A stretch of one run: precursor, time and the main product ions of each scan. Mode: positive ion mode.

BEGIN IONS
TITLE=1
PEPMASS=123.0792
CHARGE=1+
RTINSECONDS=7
67.055 2
79.055 18
80.058 2
82.053 100
83.056 3
95.049 16
105.034 21
106.037 3
123.079 2
END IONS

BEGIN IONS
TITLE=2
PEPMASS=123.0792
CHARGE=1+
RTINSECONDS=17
67.055 2
79.055 12
81.070 2
82.053 100
83.056 2
95.049 17
105.034 13
123.079 3
END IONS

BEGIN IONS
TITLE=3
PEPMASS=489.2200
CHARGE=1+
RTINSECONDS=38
120.081 3
160.076 6
166.087 3
180.088 12
185.129 4
295.180 8
313.191 100
314.194 7
489.224 68
END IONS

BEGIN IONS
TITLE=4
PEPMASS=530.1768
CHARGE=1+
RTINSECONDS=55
144.081 2
146.060 18
159.092 3
188.071 100
189.074 4
205.097 29
END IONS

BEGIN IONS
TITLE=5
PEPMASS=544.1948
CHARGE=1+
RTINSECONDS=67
144.081 2
146.060 17
159.092 2
188.071 100
189.074 6
205.097 26
END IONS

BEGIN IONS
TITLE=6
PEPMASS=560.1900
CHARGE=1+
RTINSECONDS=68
144.081 2
146.060 18
159.092 2
188.071 100
189.074 5
205.097 29
206.101 2
245.033 3
END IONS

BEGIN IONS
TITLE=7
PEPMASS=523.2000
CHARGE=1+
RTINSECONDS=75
101.024 2
141.018 3
142.018 4
143.070 79
146.060 17
159.092 3
160.028 8
188.071 100
189.074 5
195.000 4
205.097 29
230.052 6
244.031 2
248.063 8
262.042 4
262.077 2
292.053 4
319.102 3
END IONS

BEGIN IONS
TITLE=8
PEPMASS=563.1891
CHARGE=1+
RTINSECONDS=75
146.060 15
159.091 3
188.071 100
189.074 6
205.097 31
206.102 3
END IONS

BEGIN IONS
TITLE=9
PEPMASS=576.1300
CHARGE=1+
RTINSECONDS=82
192.033 28
210.044 89
218.012 4
228.055 20
236.023 64
254.034 100
255.038 4
272.045 7
326.036 4
327.102 30
345.113 7
353.082 8
371.093 3
381.107 3
397.071 81
398.076 6
415.082 32
416.086 4
END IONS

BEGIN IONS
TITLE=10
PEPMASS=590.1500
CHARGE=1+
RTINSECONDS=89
130.050 5
232.029 3
233.037 9
246.045 3
260.023 7
261.032 12
279.024 3
295.019 3
308.027 33
326.038 100
327.041 5
END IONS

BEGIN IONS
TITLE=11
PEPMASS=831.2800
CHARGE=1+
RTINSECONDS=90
116.002 3
142.018 5
160.028 8
192.033 7
206.049 7
227.071 3
259.075 100
260.055 5
260.084 4
277.086 73
278.093 3
344.129 17
345.109 3
395.129 4
479.197 6
523.188 5
567.177 32
568.182 3
END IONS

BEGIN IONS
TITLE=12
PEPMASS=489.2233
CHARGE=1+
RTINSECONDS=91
295.180 10
313.191 100
314.194 7
489.223 71
END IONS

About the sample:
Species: Homo sapiens
MS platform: Q Exactive
Study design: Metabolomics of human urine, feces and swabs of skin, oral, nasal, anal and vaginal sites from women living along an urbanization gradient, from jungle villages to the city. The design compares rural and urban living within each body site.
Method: C18 positive ESI, Q Exactive
Material: urine
Clinical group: healthy
Extract: methanol
Dataset: Amerindians UrbanizationGradient
Keywords: feces, urine, skin, urban
